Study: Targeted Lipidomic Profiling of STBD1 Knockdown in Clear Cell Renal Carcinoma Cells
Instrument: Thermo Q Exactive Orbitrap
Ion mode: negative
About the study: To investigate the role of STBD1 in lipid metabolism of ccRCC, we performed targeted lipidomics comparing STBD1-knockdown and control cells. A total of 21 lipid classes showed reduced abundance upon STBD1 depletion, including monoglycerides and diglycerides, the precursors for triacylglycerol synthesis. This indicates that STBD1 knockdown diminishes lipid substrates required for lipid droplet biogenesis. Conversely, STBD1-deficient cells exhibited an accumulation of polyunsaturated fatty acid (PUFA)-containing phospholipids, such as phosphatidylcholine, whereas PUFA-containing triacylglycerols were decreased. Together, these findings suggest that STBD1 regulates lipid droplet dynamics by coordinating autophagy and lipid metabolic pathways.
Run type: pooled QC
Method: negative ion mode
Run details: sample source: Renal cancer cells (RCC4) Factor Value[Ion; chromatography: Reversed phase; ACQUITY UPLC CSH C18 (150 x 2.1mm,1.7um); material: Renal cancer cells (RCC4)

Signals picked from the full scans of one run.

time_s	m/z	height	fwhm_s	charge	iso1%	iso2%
623	1452.0790	1.8e5	6	1	83	62
623	294.1793	1.4e5	125	-	-	-
623	700.5925	1.1e5	10	-	-	-
623	1474.0605	1.1e5	8	1	90	50
623	1452.8942	9.8e4	6	1	76	57
623	1502.0907	8.9e4	8	1	88	74
623	243.1600	8.0e4	60	-	-	-
623	824.5433	7.3e4	13	1	61	-
623	880.5007	7.1e4	8	-	-	-
623	700.4780	7.0e4	8	-	-	-
623	474.2861	6.3e4	18	-	-	-
623	1542.0498	4.8e4	6	-	-	-
623	339.2332	4.1e4	96	-	-	-
623	848.5168	3.8e4	7	-	-	-
623	943.6266	3.2e4	6	-	-	-
623	882.4963	3.0e4	10	-	-	-
623	1009.4589	2.7e4	7	-	-	-
623	962.4498	2.5e4	10	-	-	-
623	870.5010	2.4e4	8	-	-	-
623	1514.1169	2.4e4	6	-	-	-
623	499.3646	2.4e4	33	-	-	-
623	814.5108	2.3e4	10	-	-	-
623	285.9088	2.2e4	36	-	-	-
623	253.1446	2.0e4	21	-	-	-
623	289.1294	2.0e4	29	-	-	-
625	808.5029	1.3e5	10	1	57	26
625	1478.0952	1.0e5	7	1	74	41
625	835.5228	8.6e4	10	-	-	-
625	898.4748	8.2e4	11	1	48	-
625	988.6938	7.8e4	6	-	-	-
625	876.4892	7.1e4	10	1	51	-
625	265.1482	6.5e4	26	-	-	-
625	1500.0758	5.3e4	7	1	100	-
625	948.4893	4.7e4	10	1	53	-
625	338.1975	4.5e4	89	-	-	-
625	1428.0783	4.2e4	10	1	88	-
625	1530.1113	3.8e4	8	-	-	-
625	421.2267	3.7e4	21	-	-	-
625	895.4676	3.4e4	10	-	-	-
625	966.4619	3.3e4	13	-	-	-
625	1034.4488	3.0e4	11	-	-	-
625	257.8192	2.7e4	16	-	-	-
625	255.8221	2.5e4	19	-	-	-
625	237.1083	2.4e4	36	-	-	-
625	457.3175	2.3e4	32	-	-	-
625	968.4683	2.1e4	15	-	-	-
625	243.1236	1.9e4	71	-	-	-
627	962.6785	1.6e5	6	1	52	-
627	954.5065	1.4e5	11	1	51	-
627	934.6551	8.4e4	13	1	79	29
627	1022.4935	5.3e4	11	1	65	-
627	973.4812	3.8e4	11	-	-	-
627	786.5047	3.8e4	11	-	-	-
627	744.5163	3.7e4	8	-	-	-
627	902.5038	3.2e4	13	-	-	-
627	827.5904	3.1e4	8	-	-	-
627	892.5297	2.9e4	32	-	-	-
627	921.4825	2.2e4	11	-	-	-
627	210.0769	1.5e4	20	-	-	-
628	862.5192	1.5e5	12	1	49	25
628	629.4811	1.1e5	5	-	-	-
628	1250.8180	8.3e4	6	-	-	-
628	790.5616	8.0e4	11	1	35	-
628	930.5069	6.8e4	10	1	58	-
628	784.5017	5.9e4	13	-	-	-
628	944.4771	2.7e4	11	-	-	-
628	852.4886	2.6e4	6	-	-	-
630	221.8421	3.4e4	46	-	-	-
630	1365.9751	2.4e4	23	-	-	-
630	279.8569	2.2e4	8	-	-	-
630	229.9203	1.9e4	10	-	-	-
631	906.5064	8.6e4	8	1	45	-
631	229.8740	5.2e4	60	-	-	-
631	871.6200	4.3e4	18	-	-	-
631	1078.5407	4.3e4	7	-	-	-
631	897.6340	3.4e4	21	-	-	-
631	976.6262	3.4e4	15	-	-	-
631	832.5015	2.8e4	7	-	-	-
631	452.9233	2.6e4	7	-	-	-
631	299.9608	2.5e4	50	-	-	-
631	217.8652	2.4e4	20	-	-	-
633	803.6295	1.9e5	10	1	53	13
633	838.5186	1.4e5	10	1	62	25
633	1010.5542	8.9e4	8	1	45	-
633	655.4968	8.4e4	8	1	35	-
633	760.5055	4.9e4	8	1	42	-
633	798.5599	3.9e4	8	-	-	-
633	1082.6963	2.8e4	8	-	-	-
633	900.4920	2.5e4	8	-	-	-
633	289.8857	2.0e4	45	-	-	-
633	787.5269	2.0e4	10	-	-	-
633	487.3221	2.0e4	21	-	-	-
635	888.5335	9.8e4	8	1	72	-
635	1514.1518	4.6e4	11	1	86	83
635	956.5222	4.2e4	16	-	-	-
635	878.5127	3.4e4	23	-	-	-
635	249.1378	2.3e4	16	-	-	-
635	225.1495	2.2e4	23	-	-	-
635	295.1821	1.7e4	21	-	-	-
636	796.5424	6.9e4	16	1	47	-
636	1594.1995	6.6e4	8	1	68	46
636	1540.1657	6.2e4	8	1	99	-
636	914.5506	3.9e4	11	1	84	-
636	1609.1564	3.7e4	8	-	-	-
636	1490.1508	3.3e4	10	1	89	-
636	1662.1873	3.1e4	10	-	-	-
636	228.1603	2.1e4	15	-	-	-
636	271.1554	1.7e4	23	-	-	-
636	297.1709	1.6e4	15	-	-	-
638	846.5622	1.1e5	11	1	70	-
638	773.5904	1.1e5	13	-	-	-
638	884.5684	6.9e4	15	1	46	-
638	862.5581	6.0e4	13	1	68	-
638	802.5973	5.9e4	8	-	-	-
638	225.8970	3.6e4	49	-	-	-
638	1567.1855	3.4e4	8	1	76	-
638	1714.2161	3.3e4	13	1	139	-
638	1678.1766	3.0e4	11	1	69	-
638	799.6084	2.6e4	16	-	-	-
638	1611.1877	2.1e4	13	-	-	-
638	1583.1475	2.0e4	13	-	-	-
638	1488.1377	1.9e4	8	-	-	-
638	209.0818	1.7e4	28	-	-	-
640	1620.2148	1.9e5	10	1	115	72
640	962.5649	1.1e5	13	1	53	-
640	1688.2037	9.4e4	11	1	82	67
640	917.5828	7.6e4	16	1	59	18
640	916.5775	6.9e4	16	-	-	-
640	1756.1897	4.7e4	10	1	107	63
640	1098.5399	3.9e4	16	-	-	-
640	208.2806	2.9e4	10	-	-	-
640	988.5820	2.8e4	10	-	-	-
640	1023.5336	2.7e4	8	-	-	-
640	1028.5402	2.7e4	16	-	-	-
640	225.9599	2.5e4	21	-	-	-
640	241.9462	2.1e4	23	-	-	-
640	227.1648	2.0e4	19	-	-	-
640	230.9555	1.8e4	50	-	-	-
640	272.2313	1.6e4	26	-	-	-
641	829.6456	1.5e5	11	1	60	22
641	738.5454	8.6e4	10	1	54	-
641	1164.7611	7.5e4	6	-	-	-
641	1030.5517	7.5e4	16	1	61	-
641	836.5411	7.4e4	10	-	-	-
641	239.9491	5.8e4	24	-	-	-
641	923.6480	4.9e4	16	1	69	-
641	1014.5741	3.3e4	16	-	-	-
641	1091.5219	3.0e4	13	-	-	-
641	341.2699	2.0e4	117	-	-	-
641	229.1080	1.8e4	19	-	-	-
643	994.5982	1.4e5	13	1	60	14
643	849.5979	1.3e5	16	1	56	19
643	361.1634	8.3e4	26	1	18	-
643	239.9028	7.5e4	26	-	-	-
643	848.5963	7.1e4	18	-	-	-
643	985.5706	5.5e4	13	1	55	-
643	946.5861	5.2e4	15	1	75	-
643	1172.5444	4.7e4	16	1	60	-
643	1646.2308	4.5e4	11	1	149	83
643	846.6011	4.4e4	10	-	-	-
643	984.5632	3.6e4	15	-	-	-
643	306.9377	3.3e4	55	-	-	-
643	905.6132	2.6e4	8	-	-	-
643	940.5483	2.3e4	10	-	-	-
643	991.6354	2.1e4	11	-	-	-
643	774.5952	2.0e4	11	-	-	-
643	373.2236	1.9e4	31	-	-	-
644	958.5535	1.3e5	16	1	55	45
644	1104.5571	1.1e5	18	1	53	16
644	866.6531	9.2e4	8	1	59	-
644	256.9551	7.3e4	29	-	-	-
644	1062.5862	6.0e4	16	1	51	-
644	698.5938	5.9e4	8	-	-	-
644	864.5751	4.7e4	21	1	38	-
644	1094.5294	4.6e4	11	1	67	-
644	1099.5426	3.2e4	13	-	-	-
644	205.9879	2.8e4	31	-	-	-
644	267.1968	2.5e4	107	-	-	-
644	493.2422	2.5e4	21	-	-	-
644	231.8710	2.5e4	15	-	-	-
644	1052.5482	2.3e4	13	1	95	-
644	1166.5277	2.2e4	16	-	-	-
644	858.7114	2.1e4	8	-	-	-
646	678.5291	1.3e5	6	1	44	-
646	564.5364	9.5e4	6	-	-	-
646	888.5742	9.2e4	8	1	45	-
646	644.4625	7.9e4	10	-	-	-
646	649.5522	7.5e4	6	-	-	-
646	646.4604	7.1e4	6	-	-	-
646	1026.5409	6.5e4	16	1	70	-
646	699.4308	4.5e4	6	-	-	-
646	870.5640	4.4e4	8	1	55	-
646	956.5614	3.8e4	6	-	-	-
646	210.9492	2.5e4	24	-	-	-
646	1130.5720	2.3e4	8	-	-	-
646	275.8797	1.9e4	23	-	-	-
646	238.9316	1.9e4	10	-	-	-
646	1015.5783	1.8e4	16	-	-	-
646	239.0925	1.8e4	18	-	-	-
648	724.5195	1.3e5	8	1	56	-
648	922.5018	4.7e4	6	-	-	-
648	452.9229	3.5e4	10	-	-	-
648	520.9102	2.8e4	8	-	-	-
648	681.5113	2.8e4	8	-	-	-
648	797.5499	2.7e4	6	-	-	-
648	864.5359	2.6e4	6	-	-	-
648	446.9060	2.5e4	8	-	-	-
648	975.5393	2.2e4	10	-	-	-
648	1162.5161	2.1e4	10	-	-	-
648	298.2469	1.6e4	28	-	-	-
648	279.8565	1.6e4	10	-	-	-
649	786.5277	1.8e5	8	1	51	-
649	804.6137	1.7e5	16	1	46	-
649	316.9480	1.1e5	10	-	-	-
649	1492.9264	1.0e5	6	-	-	-
649	854.5150	8.1e4	6	-	-	-
649	990.7093	6.0e4	6	-	-	-
649	378.9186	5.3e4	13	-	-	-
649	306.9195	3.3e4	11	-	-	-
649	248.9865	3.2e4	11	-	-	-
649	872.6013	2.1e4	6	-	-	-
649	289.1297	1.5e4	13	-	-	-
651	894.6280	7.4e4	18	-	-	-
651	888.5359	6.8e4	20	-	-	-
651	964.6937	6.5e4	6	-	-	-
651	688.5274	4.6e4	10	1	36	-
651	473.3051	2.9e4	18	-	-	-
651	327.2178	2.7e4	39	-	-	-
651	859.5901	2.5e4	11	-	-	-
651	203.0598	2.5e4	49	-	-	-
651	1381.8583	2.0e4	10	-	-	-
653	820.5479	1.9e5	8	1	51	-
653	868.6116	1.7e5	6	1	51	-
653	915.6056	5.6e4	6	-	-	-
653	754.6203	5.6e4	6	-	-	-
653	767.6087	4.4e4	8	-	-	-
653	956.5219	3.9e4	18	-	-	-
653	940.4876	3.7e4	18	-	-	-
653	1600.1471	3.4e4	11	1	100	-
653	858.6650	3.4e4	7	-	-	-
653	1018.5104	3.2e4	19	-	-	-
653	940.6208	3.2e4	16	-	-	-
653	214.1446	2.1e4	23	-	-	-
654	884.6385	1.9e5	15	1	35	12
654	1580.0842	1.3e5	8	1	81	31
654	842.5299	1.1e5	10	1	32	-
654	1289.8460	8.7e4	8	1	55	-
654	1532.1627	7.8e4	10	1	93	30
654	828.5196	6.6e4	11	-	-	-
654	926.5229	5.7e4	10	1	50	-
654	889.4785	4.5e4	10	1	90	-
654	896.5115	4.4e4	19	-	-	-
654	858.5358	4.3e4	8	-	-	-
654	281.2492	3.6e4	7	-	-	-
654	892.4851	3.4e4	10	-	-	-
654	1071.4570	3.4e4	11	-	-	-
654	491.3599	2.8e4	15	-	-	-
654	213.1493	2.7e4	91	-	-	-
654	662.5504	2.7e4	10	-	-	-
654	222.1577	1.9e4	15	-	-	-
654	359.2077	1.8e4	26	-	-	-
656	874.5135	1.9e5	10	1	54	-
656	636.5570	1.5e5	8	1	60	-
656	231.9313	1.4e5	24	-	-	-
656	626.5286	1.3e5	7	-	-	-
656	844.4804	1.3e5	7	1	38	-
656	743.5539	1.1e5	8	-	-	-
656	1516.1311	9.2e4	7	1	95	-
656	653.5495	6.6e4	10	-	-	-
656	662.5729	5.6e4	8	-	-	-
656	249.9702	5.5e4	18	-	-	-
656	1498.1225	5.0e4	7	-	-	-
656	1538.1138	3.9e4	7	-	-	-
656	1465.9692	2.5e4	38	-	-	-
656	377.2730	1.9e4	75	-	-	-
656	233.9303	1.8e4	42	-	-	-
657	1002.7104	1.7e5	5	1	55	-
657	782.5707	1.4e5	8	1	40	-
657	942.5002	1.2e5	11	1	52	-
657	740.5618	9.7e4	21	1	44	-
657	938.4887	9.5e4	16	1	45	-
657	805.6484	7.8e4	11	-	-	-
657	897.5197	5.5e4	15	1	42	-
657	1335.8508	5.2e4	7	-	-	-
657	1648.0736	4.8e4	7	1	93	-
657	864.5092	4.3e4	10	-	-	-
657	1003.4701	4.1e4	10	-	-	-
657	807.5525	3.8e4	8	-	-	-
657	935.4841	3.0e4	8	-	-	-
657	1016.7256	2.8e4	11	-	-	-
657	952.6271	2.2e4	24	-	-	-
657	362.8756	2.2e4	18	-	-	-
657	830.6294	2.2e4	21	-	-	-
657	1669.1414	2.0e4	11	-	-	-
659	920.6451	1.5e5	7	1	51	-
659	1016.5043	1.4e5	16	1	55	-
659	870.5021	1.3e5	15	1	48	40
659	1399.8052	1.2e5	5	1	63	-
659	906.5468	1.1e5	23	-	-	-
659	782.5319	1.0e5	13	1	33	-
659	831.6615	8.3e4	8	-	-	-
659	1010.4889	7.8e4	13	1	42	-
659	966.6334	7.6e4	5	1	66	-
659	888.5759	4.5e4	7	-	-	-
659	850.5198	3.7e4	8	-	-	-
659	862.5603	3.4e4	7	1	85	-
659	964.4947	3.4e4	11	-	-	-
659	1078.4745	3.3e4	18	-	-	-
659	201.9404	3.2e4	59	-	-	-
659	378.1535	2.6e4	16	-	-	-
659	225.1493	1.9e4	18	-	-	-
659	257.8193	1.6e4	28	-	-	-
661	1006.4762	5.8e4	15	1	32	-
661	1074.4629	3.5e4	8	-	-	-
661	958.5525	2.7e4	15	1	47	-
661	1032.4841	2.1e4	15	-	-	-
661	941.6257	2.0e4	16	-	-	-
662	761.5794	7.1e4	8	-	-	-
662	1084.4926	6.3e4	18	1	47	-
662	974.5336	4.9e4	24	1	72	-
662	1174.2914	3.4e4	7	-	-	-
662	690.5450	3.3e4	8	-	-	-
662	1152.4803	2.8e4	23	1	65	-
662	1220.4669	2.0e4	10	-	-	-
662	891.5661	1.6e4	11	-	-	-
664	1104.5562	2.5e4	16	-	-	-
664	275.8799	2.0e4	13	-	-	-
664	995.6022	1.8e4	10	-	-	-
664	315.8337	1.7e4	10	-	-	-
664	1026.5369	1.7e4	10	-	-	-
666	843.6628	1.1e5	10	1	58	-
666	675.5603	1.0e5	6	-	-	-
666	666.5289	6.1e4	6	-	-	-
666	907.5502	4.2e4	24	-	-	-
666	856.6079	3.6e4	18	1	49	-
666	225.8971	3.2e4	55	-	-	-
666	1042.5215	2.7e4	21	-	-	-
666	1037.5734	2.4e4	10	-	-	-
666	325.8626	2.2e4	29	-	-	-
666	979.6397	2.0e4	10	-	-	-
666	910.6157	1.9e4	21	-	-	-
666	335.8914	1.7e4	10	-	-	-
666	787.5951	1.6e4	6	-	-	-
666	241.9463	1.6e4	13	-	-	-
667	755.5797	1.0e5	13	1	24	-
667	1219.8057	1.0e5	8	1	67	30
667	857.6762	6.0e4	16	1	50	-
667	911.6558	4.1e4	21	1	44	-
667	694.5992	2.5e4	6	-	-	-
667	878.5121	2.5e4	30	-	-	-
667	724.8735	2.2e4	21	-	-	-
667	650.8690	2.2e4	25	-	-	-
667	217.8653	2.0e4	10	-	-	-
667	500.8531	1.7e4	20	-	-	-
667	714.8445	1.7e4	11	-	-	-
667	852.5352	1.6e4	11	-	-	-
669	716.5604	1.7e5	11	1	40	14
669	820.6102	5.2e4	8	1	44	-
669	892.6441	4.5e4	21	1	54	-
669	656.8857	3.1e4	25	-	-	-
669	784.5476	2.9e4	10	-	-	-
669	817.6487	2.8e4	10	-	-	-
669	1193.7886	2.7e4	7	-	-	-
669	865.5801	2.4e4	18	-	-	-
669	742.5731	2.4e4	44	-	-	-
669	932.5637	2.3e4	10	-	-	-
669	294.9532	2.2e4	25	-	-	-
669	988.6278	1.8e4	18	1	74	-
669	296.8908	1.6e4	21	-	-	-
670	609.5582	1.8e5	8	1	40	-
670	919.6291	1.6e5	13	-	-	-
670	931.6767	1.2e5	8	1	53	-
670	680.5435	1.0e5	7	-	-	-
670	646.4790	9.2e4	7	-	-	-
670	802.5740	9.1e4	7	1	75	-
670	599.5298	8.9e4	7	-	-	-
670	648.4764	7.3e4	7	-	-	-
670	723.5368	4.7e4	7	-	-	-
670	868.6448	3.3e4	31	-	-	-
670	850.8113	2.9e4	15	-	-	-
670	840.7816	2.7e4	21	1	54	-
670	732.5550	2.5e4	10	-	-	-
670	368.8898	2.5e4	25	-	-	-
670	964.7870	2.1e4	15	-	-	-
670	776.7374	2.0e4	18	-	-	-
670	898.5784	1.9e4	25	-	-	-
670	867.8003	1.8e4	21	1	71	-
670	940.5541	1.7e4	10	-	-	-
672	846.6248	2.0e5	16	1	53	15
672	1314.7534	1.9e5	8	1	79	32
672	678.5611	1.3e5	10	1	52	-
672	1132.7733	1.1e5	7	-	-	-
672	1236.7375	1.0e5	8	1	63	56
672	846.5636	7.8e4	11	1	56	-
672	1382.7399	7.5e4	7	-	-	-
672	705.5798	6.3e4	10	-	-	-
672	626.5487	4.5e4	7	-	-	-
672	248.9867	3.4e4	54	-	-	-
672	914.5524	3.4e4	10	-	-	-
672	504.8652	1.9e4	31	-	-	-
